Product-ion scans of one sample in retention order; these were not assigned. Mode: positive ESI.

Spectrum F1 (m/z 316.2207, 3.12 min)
#m/z;RA
102.091;1.000
123.157;0.261
297.148;0.212
156.119;0.161
299.109;0.161
255.118;0.159
314.056;0.152
185.027;0.143
184.101;0.136
298.174;0.131
204.928;0.130
196.945;0.104
211.971;0.081
244.960;0.077
214.022;0.074
176.026;0.069
268.291;0.065
298.829;0.065
296.334;0.065
270.147;0.064
241.085;0.063
281.148;0.063
256.991;0.060
181.053;0.059
124.084;0.058
271.094;0.057
287.115;0.055
213.173;0.055
244.271;0.052
145.022;0.052
269.084;0.049
129.092;0.044
302.178;0.043
279.147;0.041
167.959;0.037
267.959;0.037

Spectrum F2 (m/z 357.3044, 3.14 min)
#m/z;RA
339.201;1.000
338.992;0.817
313.031;0.726
341.099;0.715
133.019;0.690
195.130;0.605
319.928;0.450
312.039;0.422
338.302;0.365
340.272;0.333
269.099;0.322
247.209;0.295
171.086;0.295
342.365;0.290
326.115;0.278
265.288;0.275
113.053;0.268
189.094;0.247
353.147;0.238
201.991;0.234
257.974;0.226
207.159;0.225
295.209;0.219
251.069;0.218
267.303;0.214
239.116;0.213
145.045;0.204
134.028;0.203
308.803;0.198
334.934;0.194
142.959;0.191
258.120;0.191
228.959;0.189
293.053;0.182
337.024;0.181
272.209;0.174

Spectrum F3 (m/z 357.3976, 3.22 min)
#m/z;RA
339.148;1.000
145.070;0.681
133.089;0.617
341.068;0.520
340.108;0.387
251.047;0.376
311.009;0.324
340.323;0.316
265.305;0.299
266.170;0.294
195.091;0.274
326.115;0.264
349.272;0.249
277.991;0.238
337.890;0.220
322.098;0.203
132.043;0.201
338.205;0.185
222.870;0.171
216.936;0.168
332.866;0.168
276.805;0.167
341.375;0.153
171.103;0.140
193.022;0.134
239.082;0.127
232.919;0.116
318.346;0.116
163.040;0.105
269.178;0.103
295.113;0.103
188.987;0.101
307.991;0.098
207.024;0.097
203.108;0.097
315.834;0.095

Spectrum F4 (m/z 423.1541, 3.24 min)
#m/z;RA
405.169;1.000
379.085;0.704
251.147;0.671
378.033;0.586
412.834;0.527
406.136;0.513
332.081;0.439
185.033;0.438
403.927;0.378
334.099;0.375
407.141;0.375
313.209;0.346
288.086;0.343
360.713;0.321
360.957;0.300
299.264;0.261
285.116;0.250
332.971;0.220
239.112;0.219
398.898;0.217
147.072;0.211
393.709;0.210
404.918;0.201
388.107;0.200
213.959;0.199
350.954;0.197
337.053;0.195
295.108;0.191
296.959;0.175
386.773;0.172
414.049;0.171
210.178;0.171
315.022;0.168
309.897;0.166
361.990;0.160
402.839;0.160

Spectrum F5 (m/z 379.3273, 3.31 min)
#m/z;RA
361.112;1.000
360.231;0.892
363.283;0.685
159.021;0.590
362.083;0.559
136.048;0.446
268.020;0.441
319.110;0.398
357.959;0.383
295.040;0.373
171.112;0.373
336.022;0.357
295.362;0.312
287.866;0.299
219.209;0.288
293.155;0.285
335.137;0.282
247.241;0.272
262.209;0.248
259.084;0.247
342.868;0.234
208.990;0.225
228.116;0.223
193.147;0.218
349.887;0.213
292.159;0.199
252.072;0.197
320.084;0.191
225.948;0.189
129.084;0.188
348.116;0.188
318.111;0.185
337.083;0.184
353.272;0.181
251.126;0.175
331.116;0.168

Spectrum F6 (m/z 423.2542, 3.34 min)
#m/z;RA
391.137;1.000
404.127;0.939
379.191;0.880
407.055;0.796
405.171;0.556
361.984;0.501
381.131;0.495
401.306;0.457
388.366;0.424
400.897;0.411
265.147;0.405
353.272;0.376
289.066;0.322
378.803;0.287
377.275;0.287
266.928;0.284
336.047;0.284
403.262;0.280
343.116;0.277
366.147;0.272
283.022;0.272
321.053;0.271
255.118;0.246
355.147;0.245
221.178;0.235
337.866;0.227
253.178;0.212
400.022;0.211
406.180;0.206
394.149;0.204
410.744;0.198
385.116;0.197
303.982;0.190
393.152;0.181
361.272;0.173
336.311;0.171

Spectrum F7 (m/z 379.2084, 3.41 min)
#m/z;RA
293.196;1.000
361.165;0.911
249.930;0.646
362.753;0.552
334.091;0.540
300.032;0.454
306.088;0.440
319.086;0.407
343.092;0.380
363.835;0.379
253.024;0.376
226.147;0.353
359.829;0.341
197.139;0.314
337.020;0.305
360.154;0.303
195.017;0.294
335.119;0.290
338.991;0.283
171.116;0.268
375.998;0.265
248.065;0.261
264.991;0.259
223.798;0.256
199.067;0.247
269.178;0.239
136.094;0.237
355.951;0.233
218.116;0.216
283.241;0.208
350.022;0.200
252.209;0.200
143.044;0.193
225.084;0.191
343.924;0.191
357.065;0.190

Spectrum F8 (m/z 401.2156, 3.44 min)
#m/z;RA
383.116;1.000
189.036;0.746
313.100;0.632
372.108;0.621
384.153;0.547
177.061;0.534
145.031;0.431
251.063;0.386
195.076;0.343
133.013;0.326
358.159;0.289
357.134;0.275
331.118;0.214
207.142;0.213
373.250;0.190
239.095;0.182
218.966;0.176
382.049;0.172
369.991;0.171
206.967;0.159
369.178;0.155
134.164;0.147
252.981;0.146
126.147;0.143
233.022;0.141
347.014;0.128
215.118;0.127
381.146;0.126
163.107;0.121
345.209;0.121
269.017;0.116
342.022;0.115
265.928;0.114
166.928;0.108
305.976;0.106
343.830;0.104

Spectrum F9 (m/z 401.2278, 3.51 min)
#m/z;RA
133.052;1.000
357.165;0.523
145.064;0.335
295.128;0.321
189.036;0.303
383.143;0.272
251.079;0.268
313.124;0.263
372.049;0.178
177.078;0.173
340.137;0.148
215.020;0.147
385.046;0.114
339.172;0.111
195.023;0.107
233.027;0.093
207.027;0.091
384.121;0.090
143.004;0.078
239.045;0.078
131.052;0.077
381.380;0.077
314.157;0.076
382.046;0.075
179.147;0.074
163.027;0.074
358.137;0.073
373.027;0.070
293.105;0.067
353.952;0.066
269.056;0.065
352.147;0.062
243.991;0.059
366.084;0.059
373.216;0.053
155.928;0.048

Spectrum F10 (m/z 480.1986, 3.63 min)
#m/z;RA
462.228;1.000
444.236;0.424
463.227;0.218
426.132;0.126
416.114;0.096
461.129;0.079
445.170;0.067
398.125;0.044
349.079;0.042
290.116;0.038
349.959;0.036
378.212;0.033
221.022;0.033
304.984;0.032

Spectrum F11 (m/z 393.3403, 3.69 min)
#m/z;RA
300.063;1.000
216.042;0.361
375.113;0.312
361.065;0.264
301.091;0.178
343.057;0.085
362.067;0.075
332.988;0.054
376.112;0.048
217.004;0.047
302.094;0.047
377.113;0.036

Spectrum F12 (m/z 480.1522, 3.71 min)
#m/z;RA
462.197;1.000
463.199;0.382
444.239;0.344
426.245;0.132
445.261;0.106
445.056;0.075
398.221;0.070
401.249;0.068
460.235;0.065
378.177;0.061
196.992;0.056
461.062;0.054
443.238;0.053
427.187;0.052
419.179;0.047
391.975;0.047
384.127;0.044
468.456;0.039
371.178;0.039
387.117;0.038
271.159;0.037
417.210;0.037
464.078;0.035
381.399;0.033
451.021;0.032
212.210;0.031
459.334;0.031
447.174;0.031
339.210;0.031
417.979;0.031

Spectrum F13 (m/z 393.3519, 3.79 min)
#m/z;RA
300.089;1.000
375.056;0.491
216.045;0.401
301.059;0.235
268.124;0.213
361.057;0.211
375.994;0.149
335.106;0.123
343.103;0.096
267.191;0.095
377.070;0.082
269.079;0.071
374.030;0.071
334.113;0.068
333.188;0.065
376.187;0.062
269.263;0.052
217.019;0.052
193.022;0.048
374.187;0.044
328.112;0.042
258.177;0.042
344.084;0.042
270.118;0.041
156.834;0.040
372.780;0.040
352.397;0.039
293.991;0.038
230.991;0.038
172.998;0.037
281.099;0.035
229.970;0.035
263.198;0.034
342.332;0.033
273.155;0.032
204.072;0.032

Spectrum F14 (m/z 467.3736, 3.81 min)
#m/z;RA
423.196;1.000
448.196;0.621
449.117;0.444
450.008;0.198
379.176;0.188
281.106;0.154
424.256;0.152
451.184;0.143
243.162;0.127
291.128;0.127
465.232;0.125
359.060;0.120
407.397;0.118
334.089;0.112
435.235;0.108
447.183;0.106
405.200;0.098
266.022;0.091
335.058;0.089
330.661;0.088
317.165;0.086
420.020;0.085
310.148;0.079
369.899;0.078
264.053;0.078
456.336;0.071
380.170;0.070
453.772;0.063
236.021;0.062
365.803;0.061
339.272;0.061
309.897;0.057
432.056;0.056
426.119;0.056
390.038;0.054
395.022;0.053

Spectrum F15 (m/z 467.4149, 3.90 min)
#m/z;RA
448.283;1.000
423.124;0.844
449.286;0.394
456.553;0.378
378.975;0.346
333.084;0.331
292.053;0.329
463.743;0.321
425.945;0.320
325.990;0.308
273.224;0.290
335.130;0.271
450.084;0.265
459.244;0.247
405.177;0.214
358.796;0.211
443.303;0.195
302.991;0.187
440.147;0.187
261.017;0.187
322.149;0.185
261.182;0.185
440.991;0.183
404.023;0.179
385.964;0.173
409.084;0.159
306.018;0.156
304.022;0.150
361.148;0.147
299.334;0.141
433.178;0.137
294.084;0.130
257.081;0.129
380.280;0.129
353.027;0.128
383.273;0.127

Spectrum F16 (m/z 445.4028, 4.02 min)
#m/z;RA
133.079;1.000
177.040;0.610
251.057;0.454
145.035;0.432
339.143;0.408
195.068;0.385
357.118;0.371
427.170;0.319
239.118;0.262
401.194;0.228
189.063;0.225
295.137;0.215
215.058;0.182
221.024;0.146
283.200;0.130
383.205;0.100
410.908;0.091
295.994;0.089
304.273;0.087
242.928;0.080
358.139;0.071
347.147;0.070
207.093;0.069
353.116;0.065
259.069;0.062
400.993;0.061
134.115;0.056
401.340;0.056
340.227;0.055
171.022;0.055
177.993;0.050
386.334;0.049
428.245;0.049
313.140;0.049
395.147;0.048
403.997;0.047

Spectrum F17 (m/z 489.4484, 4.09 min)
#m/z;RA
177.084;1.000
445.250;0.868
401.147;0.723
295.113;0.644
251.099;0.603
239.066;0.569
189.099;0.408
339.128;0.374
215.016;0.366
145.045;0.328
195.037;0.295
471.235;0.282
171.052;0.236
446.186;0.236
283.162;0.230
252.051;0.153
383.186;0.145
269.100;0.141
402.189;0.127
265.050;0.123
262.991;0.119
427.242;0.117
187.039;0.112
220.874;0.106
357.195;0.098
207.200;0.096
313.117;0.095
221.034;0.095
163.030;0.091
253.032;0.090
327.061;0.086
384.101;0.085
274.804;0.078
428.170;0.070
443.212;0.067
275.709;0.065

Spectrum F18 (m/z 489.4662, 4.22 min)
#m/z;RA
283.119;1.000
401.183;0.961
177.042;0.761
295.122;0.660
339.118;0.627
251.145;0.590
445.174;0.579
239.107;0.574
383.155;0.508
144.949;0.439
195.082;0.354
471.134;0.305
313.144;0.294
357.146;0.291
427.178;0.288
189.012;0.264
220.811;0.242
447.804;0.238
327.841;0.234
470.102;0.232
471.656;0.221
445.870;0.220
188.823;0.216
472.295;0.216
403.040;0.212
459.151;0.205
303.084;0.192
259.075;0.187
215.119;0.186
487.834;0.185
177.914;0.177
368.113;0.175
425.021;0.174
430.991;0.172
446.135;0.153
431.184;0.150

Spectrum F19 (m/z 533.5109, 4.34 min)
#m/z;RA
239.092;1.000
489.231;0.844
445.253;0.768
221.084;0.755
295.082;0.656
515.185;0.616
215.017;0.610
327.148;0.558
177.015;0.540
339.106;0.476
251.010;0.413
490.232;0.395
283.127;0.350
427.243;0.275
259.057;0.263
401.332;0.244
383.121;0.215
189.121;0.169
190.036;0.145
232.915;0.139
201.022;0.137
269.060;0.135
494.826;0.132
171.170;0.127
218.768;0.121
401.059;0.114
339.254;0.113
504.215;0.113
357.091;0.109
514.390;0.103
161.116;0.099
259.991;0.097
296.056;0.097
178.097;0.093
219.115;0.092
283.717;0.092

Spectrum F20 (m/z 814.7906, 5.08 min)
#m/z;RA
797.343;1.000
798.355;0.274
419.224;0.118
306.113;0.072
405.181;0.070
433.193;0.070
403.166;0.057
421.179;0.052
515.176;0.051
796.005;0.049
777.050;0.040
778.974;0.038
778.115;0.038
795.285;0.035
283.234;0.035
751.941;0.034
431.185;0.034
529.254;0.034
794.840;0.033

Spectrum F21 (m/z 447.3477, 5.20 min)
#m/z;RA
237.143;1.000
209.124;0.297
265.079;0.244
429.171;0.180
238.157;0.144
411.196;0.061
430.131;0.047
266.031;0.039
210.123;0.036

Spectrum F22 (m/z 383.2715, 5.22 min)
#m/z;RA
347.159;1.000
365.185;0.495
329.208;0.473
363.167;0.218
348.151;0.137
311.128;0.119
330.174;0.102
366.196;0.082
345.186;0.073
364.220;0.060
312.186;0.034
249.113;0.032
189.114;0.032

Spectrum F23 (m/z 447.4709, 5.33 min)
#m/z;RA
237.147;1.000
209.128;0.304
429.098;0.212
265.085;0.200
431.179;0.196
389.102;0.138
403.130;0.112
238.120;0.110
279.123;0.076
428.149;0.066
411.118;0.062
371.138;0.054
181.055;0.040
266.067;0.040
412.151;0.038
417.186;0.033
430.214;0.032
439.678;0.031

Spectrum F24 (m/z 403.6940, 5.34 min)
#m/z;RA
385.141;1.000
387.173;0.927
265.142;0.744
263.109;0.734
245.100;0.583
249.092;0.555
357.195;0.397
386.185;0.293
264.195;0.233
247.135;0.182
384.122;0.158
358.164;0.103
335.038;0.079
367.176;0.067
250.084;0.067
369.146;0.063
291.070;0.059
304.970;0.055
287.013;0.053
371.078;0.049
289.027;0.047
373.089;0.046
154.020;0.045
297.208;0.044
317.128;0.042
251.141;0.041
359.098;0.040
375.190;0.040
295.086;0.040
362.153;0.040
159.053;0.039
292.049;0.036
349.082;0.034
345.112;0.032
356.245;0.031
372.031;0.031

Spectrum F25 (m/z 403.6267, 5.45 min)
#m/z;RA
247.136;1.000
387.164;0.500
385.136;0.134
265.111;0.083
359.194;0.070
263.118;0.059
384.173;0.053
245.126;0.049
357.159;0.041
383.146;0.038
386.152;0.034

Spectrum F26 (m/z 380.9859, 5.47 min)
#m/z;RA
361.155;1.000
343.125;0.333
363.183;0.197
191.083;0.158
362.054;0.139
344.140;0.123
325.115;0.119
321.077;0.108
209.120;0.089
173.135;0.066
233.165;0.065
362.292;0.062
309.179;0.057
251.098;0.056
345.098;0.056
219.139;0.055
329.172;0.055
303.108;0.053
285.081;0.053
307.204;0.051
203.028;0.050
211.105;0.049
349.070;0.047
267.104;0.047
247.062;0.045
221.078;0.044
227.119;0.043
229.099;0.042
291.065;0.041
327.114;0.041
258.165;0.037
275.127;0.036
249.048;0.034
241.033;0.033
187.142;0.030

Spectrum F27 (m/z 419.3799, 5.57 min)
#m/z;RA
363.064;1.000
362.088;0.194
364.072;0.176
324.052;0.060
403.148;0.043
401.115;0.033

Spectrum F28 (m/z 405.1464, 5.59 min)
#m/z;RA
247.108;1.000
387.148;0.482
249.127;0.165
385.204;0.155
245.097;0.131
248.153;0.123
263.132;0.094
388.171;0.091
359.167;0.090
357.194;0.069
389.192;0.067
386.130;0.053
358.141;0.049
317.137;0.030

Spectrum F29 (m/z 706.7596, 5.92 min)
#m/z;RA
560.349;1.000
561.318;0.349
398.325;0.313
562.321;0.107
399.346;0.104
380.342;0.054

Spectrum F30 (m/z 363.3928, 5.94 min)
#m/z;RA
345.152;1.000
327.121;0.726
328.174;0.304
346.179;0.231
217.065;0.211
187.082;0.171
309.134;0.149
281.109;0.120
344.137;0.115
291.100;0.089
269.142;0.083
199.127;0.080
201.074;0.080
191.033;0.077
189.077;0.074
135.112;0.072
185.038;0.069
305.075;0.067
203.073;0.067
247.116;0.063
299.124;0.063
235.099;0.063
257.049;0.061
223.046;0.060
153.043;0.059
147.112;0.057
221.113;0.055
249.139;0.052
326.140;0.051
289.121;0.050
197.033;0.049
205.168;0.049
219.066;0.048
145.100;0.047
316.145;0.046
175.162;0.046

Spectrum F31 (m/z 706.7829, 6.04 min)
#m/z;RA
560.336;1.000
398.353;0.361
561.338;0.345
343.068;0.061
562.327;0.057
399.318;0.056
687.185;0.035
387.158;0.032
380.356;0.030

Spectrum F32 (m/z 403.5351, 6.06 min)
#m/z;RA
249.073;1.000
357.172;0.956
387.175;0.869
385.139;0.860
263.127;0.679
358.190;0.241
367.135;0.191
386.154;0.169
250.037;0.162
245.091;0.139
369.165;0.109
321.184;0.101
375.181;0.098
313.991;0.088
331.162;0.086
265.120;0.081
264.111;0.071
329.071;0.071
187.080;0.070
319.087;0.069
358.999;0.069
373.101;0.066
323.044;0.065
376.125;0.062
248.138;0.061
202.991;0.060
229.042;0.055
271.162;0.051
361.100;0.050
193.036;0.049
247.119;0.049
383.994;0.048
246.929;0.048
303.229;0.047
285.084;0.047
384.148;0.046

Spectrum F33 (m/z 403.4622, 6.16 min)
#m/z;RA
263.126;1.000
385.160;0.693
367.163;0.404
227.125;0.329
245.124;0.178
386.152;0.131
264.116;0.110
368.187;0.095
359.163;0.083
357.163;0.076
387.158;0.068
249.106;0.067
345.139;0.056
228.133;0.050

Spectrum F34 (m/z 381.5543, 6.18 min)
#m/z;RA
363.162;1.000
345.159;0.397
327.140;0.270
362.146;0.190
259.068;0.152
364.169;0.130
191.081;0.122
211.120;0.120
309.160;0.116
346.199;0.101
193.110;0.095
344.179;0.080
173.085;0.070
160.920;0.057
328.142;0.057
307.144;0.055
189.044;0.044
145.124;0.041
187.140;0.039
229.060;0.038
260.078;0.037
277.125;0.036
326.122;0.034
275.053;0.033
363.662;0.033

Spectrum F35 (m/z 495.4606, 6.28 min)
#m/z;RA
425.167;1.000
477.155;0.613
437.170;0.410
476.210;0.367
479.189;0.356
426.151;0.320
427.131;0.265
478.135;0.253
434.199;0.192
452.272;0.163
458.177;0.147
435.059;0.147
478.354;0.130
297.097;0.128
261.093;0.112
459.155;0.105
438.122;0.099
480.202;0.097
409.194;0.092
333.174;0.088
430.050;0.085
439.120;0.078
481.129;0.078
423.218;0.078
341.150;0.065
266.113;0.064
403.317;0.063
460.252;0.062
351.172;0.061
419.212;0.061
350.039;0.058
432.112;0.057
433.957;0.056
424.204;0.056
399.109;0.055
382.146;0.054

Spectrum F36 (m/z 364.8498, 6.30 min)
#m/z;RA
345.123;1.000
327.155;0.562
347.172;0.307
329.170;0.265
328.162;0.172
346.164;0.154
287.153;0.140
309.133;0.102
305.193;0.099
221.088;0.092
310.152;0.085
249.114;0.082
293.114;0.075
247.086;0.072
311.145;0.072
275.063;0.071
281.088;0.069
269.021;0.061
191.032;0.061
289.146;0.059
141.053;0.056
173.030;0.054
189.138;0.053
299.131;0.052
259.108;0.052
307.125;0.051
201.193;0.048
211.051;0.046
223.118;0.044
123.015;0.043
317.137;0.042
222.164;0.041
203.067;0.040
215.124;0.039
263.233;0.038
241.077;0.037

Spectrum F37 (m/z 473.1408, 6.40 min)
#m/z;RA
453.174;1.000
455.220;0.947
437.186;0.543
454.158;0.375
456.219;0.319
435.199;0.273
419.213;0.227
401.177;0.173
263.139;0.172
438.308;0.162
297.150;0.140
385.155;0.123
345.191;0.122
417.172;0.120
245.130;0.110
265.115;0.108
327.220;0.106
279.099;0.105
436.270;0.103
333.139;0.101
367.153;0.096
357.190;0.092
281.119;0.084
407.195;0.081
309.072;0.080
397.164;0.080
275.170;0.078
221.138;0.072
299.105;0.071
321.145;0.070
389.171;0.068
425.168;0.067
249.113;0.067
325.116;0.064
399.230;0.062
313.210;0.061

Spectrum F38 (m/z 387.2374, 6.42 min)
#m/z;RA
247.103;1.000
369.166;0.922
245.118;0.779
367.121;0.398
229.123;0.257
248.148;0.115
287.092;0.099
370.129;0.094
368.156;0.093
341.162;0.078
246.092;0.068
339.152;0.065
163.011;0.057
227.160;0.056
349.216;0.055
303.139;0.045
327.154;0.043
230.151;0.032

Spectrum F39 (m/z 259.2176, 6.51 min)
#m/z;RA
212.935;1.000
213.218;0.404
215.084;0.395
158.960;0.385
241.022;0.335
190.979;0.253
226.991;0.096
156.021;0.070

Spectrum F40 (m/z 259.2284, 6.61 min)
#m/z;RA
241.020;1.000
195.077;0.805
200.991;0.612
238.835;0.505
191.012;0.412
243.116;0.292
242.115;0.280
212.960;0.279
239.215;0.269
256.021;0.240
216.897;0.230
240.240;0.159
214.208;0.141
241.204;0.140
212.020;0.138
121.115;0.137
185.050;0.107
157.021;0.071
186.986;0.036

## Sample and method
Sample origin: Fungi
Instrument: amaZon X
Preparation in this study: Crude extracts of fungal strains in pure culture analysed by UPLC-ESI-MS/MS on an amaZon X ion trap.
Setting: root endosphere isolate
Method: UPLC-ESI-MS/MS, amaZon X
Material: crude extract of pure fungal culture
Dataset: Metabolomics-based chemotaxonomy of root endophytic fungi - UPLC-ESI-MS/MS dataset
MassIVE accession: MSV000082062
